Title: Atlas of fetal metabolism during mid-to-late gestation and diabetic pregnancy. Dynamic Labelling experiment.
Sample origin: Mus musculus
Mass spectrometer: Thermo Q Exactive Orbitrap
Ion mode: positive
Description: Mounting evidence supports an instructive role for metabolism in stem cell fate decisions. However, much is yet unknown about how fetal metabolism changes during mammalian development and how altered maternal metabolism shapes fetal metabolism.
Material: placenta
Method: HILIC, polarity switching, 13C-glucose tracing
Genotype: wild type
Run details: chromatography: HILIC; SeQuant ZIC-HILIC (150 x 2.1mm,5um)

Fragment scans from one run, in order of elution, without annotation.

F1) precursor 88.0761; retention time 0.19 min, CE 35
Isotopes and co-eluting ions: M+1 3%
mass/charge,INTENSITY
70.0657,28
81.0793,2
88.0761,100

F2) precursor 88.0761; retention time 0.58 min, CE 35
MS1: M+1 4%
mass/charge,INTENSITY
58.2529,1
70.0658,26
88.0762,100

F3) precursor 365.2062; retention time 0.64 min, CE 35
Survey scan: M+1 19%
mass/charge,INTENSITY
87.9595,3
103.0394,5
156.0352,4
172.1492,3
193.1334,100
206.1486,3
239.1398,3

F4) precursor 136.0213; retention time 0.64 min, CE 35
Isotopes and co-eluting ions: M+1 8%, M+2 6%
mass/charge,INTENSITY
50.9037,2
97.1264,3
136.0215,100

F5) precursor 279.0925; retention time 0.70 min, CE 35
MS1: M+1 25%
mass/charge,INTENSITY
149.0128,4
149.0230,18
182.9566,4
196.9359,4
207.7567,4
219.0565,25
279.0931,100

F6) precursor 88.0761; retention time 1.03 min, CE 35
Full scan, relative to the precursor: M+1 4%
mass/charge,INTENSITY
70.0658,24
88.0762,100

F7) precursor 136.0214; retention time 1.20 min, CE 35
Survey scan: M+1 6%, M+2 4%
mass/charge,INTENSITY
62.9956,3
73.9434,3
93.1110,3
105.8609,3
136.0215,100

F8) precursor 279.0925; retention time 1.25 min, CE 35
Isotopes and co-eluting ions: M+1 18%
mass/charge,INTENSITY
149.0233,24
219.0570,30
271.7854,7
277.2365,5
279.0932,100

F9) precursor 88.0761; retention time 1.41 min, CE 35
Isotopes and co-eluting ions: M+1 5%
mass/charge,INTENSITY
50.3821,2
50.3843,1
56.6949,2
65.4038,2
70.0658,24
85.2165,2
88.0762,100

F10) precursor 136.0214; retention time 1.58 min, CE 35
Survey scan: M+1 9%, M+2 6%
mass/charge,INTENSITY
136.0215,100
136.0619,14
136.0756,3
136.1124,6

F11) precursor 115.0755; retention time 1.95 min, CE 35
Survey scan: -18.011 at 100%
mass/charge,INTENSITY
56.8998,34
70.0657,100
79.3110,51
79.7400,39
79.7885,40
91.2353,69
109.3127,43

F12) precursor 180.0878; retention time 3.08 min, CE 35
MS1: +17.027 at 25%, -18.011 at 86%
mass/charge,INTENSITY
68.0688,8
167.0402,8
180.0880,100

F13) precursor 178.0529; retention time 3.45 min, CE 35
mass/charge,INTENSITY
54.1309,45
56.0424,43
62.5006,47
81.2868,49
86.4222,54
91.2383,62
139.0508,100
141.3314,53

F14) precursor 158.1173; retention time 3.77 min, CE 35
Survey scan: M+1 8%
mass/charge,INTENSITY
58.0658,1
158.1175,100

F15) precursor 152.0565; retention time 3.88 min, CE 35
mass/charge,INTENSITY
59.7223,32
77.4487,34
81.0705,37
83.3544,40
112.8266,38
126.0915,100
128.5419,40
131.2728,44
131.2836,50

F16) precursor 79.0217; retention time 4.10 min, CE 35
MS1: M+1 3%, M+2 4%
mass/charge,INTENSITY
61.0114,18
62.0192,5
62.9906,2
63.9984,43
79.0218,100

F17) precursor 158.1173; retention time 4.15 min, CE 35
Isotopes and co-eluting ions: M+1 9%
mass/charge,INTENSITY
158.0904,1
158.1176,100

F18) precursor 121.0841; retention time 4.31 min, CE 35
mass/charge,INTENSITY
60.9624,31
68.0092,27
81.0704,100
95.0859,35

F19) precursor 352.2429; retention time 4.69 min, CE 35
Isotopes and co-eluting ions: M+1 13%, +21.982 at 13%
mass/charge,INTENSITY
118.0864,100

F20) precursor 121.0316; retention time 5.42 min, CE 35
mass/charge,INTENSITY
52.8193,20
53.6724,18
67.0549,23
80.0501,28
81.0704,100
81.6161,22
91.2349,22

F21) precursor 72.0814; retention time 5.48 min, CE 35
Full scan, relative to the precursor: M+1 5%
mass/charge,INTENSITY
56.0503,2
57.0581,25
72.0814,100

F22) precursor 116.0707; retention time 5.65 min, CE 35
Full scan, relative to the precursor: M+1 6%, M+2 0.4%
mass/charge,INTENSITY
70.0657,100
116.0708,31

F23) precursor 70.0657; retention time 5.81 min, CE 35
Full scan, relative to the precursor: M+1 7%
mass/charge,INTENSITY
68.0502,2
70.0657,100

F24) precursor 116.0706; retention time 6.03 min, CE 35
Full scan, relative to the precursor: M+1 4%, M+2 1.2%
mass/charge,INTENSITY
70.0658,100
116.0708,27

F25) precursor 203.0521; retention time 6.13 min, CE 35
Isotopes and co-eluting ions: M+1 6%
mass/charge,INTENSITY
62.7799,1
70.0659,9
71.4199,1
75.4072,1
88.2016,1
89.6645,1
126.5755,1
203.0525,100

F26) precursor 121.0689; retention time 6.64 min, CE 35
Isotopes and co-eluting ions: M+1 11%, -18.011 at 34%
mass/charge,INTENSITY
67.0548,77
75.0363,40
81.0704,100
95.0495,49

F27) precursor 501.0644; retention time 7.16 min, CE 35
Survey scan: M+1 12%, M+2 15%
mass/charge,INTENSITY
126.0221,100
167.0485,3
251.0367,3

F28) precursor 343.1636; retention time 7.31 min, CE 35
mass/charge,INTENSITY
90.0553,5
132.0769,36
212.0951,100

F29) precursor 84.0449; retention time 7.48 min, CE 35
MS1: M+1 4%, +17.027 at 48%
mass/charge,INTENSITY
56.0502,7
84.0449,100

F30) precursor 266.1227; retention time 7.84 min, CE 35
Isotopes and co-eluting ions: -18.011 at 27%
mass/charge,INTENSITY
106.0504,48
136.0620,100
176.9910,38
202.8560,39
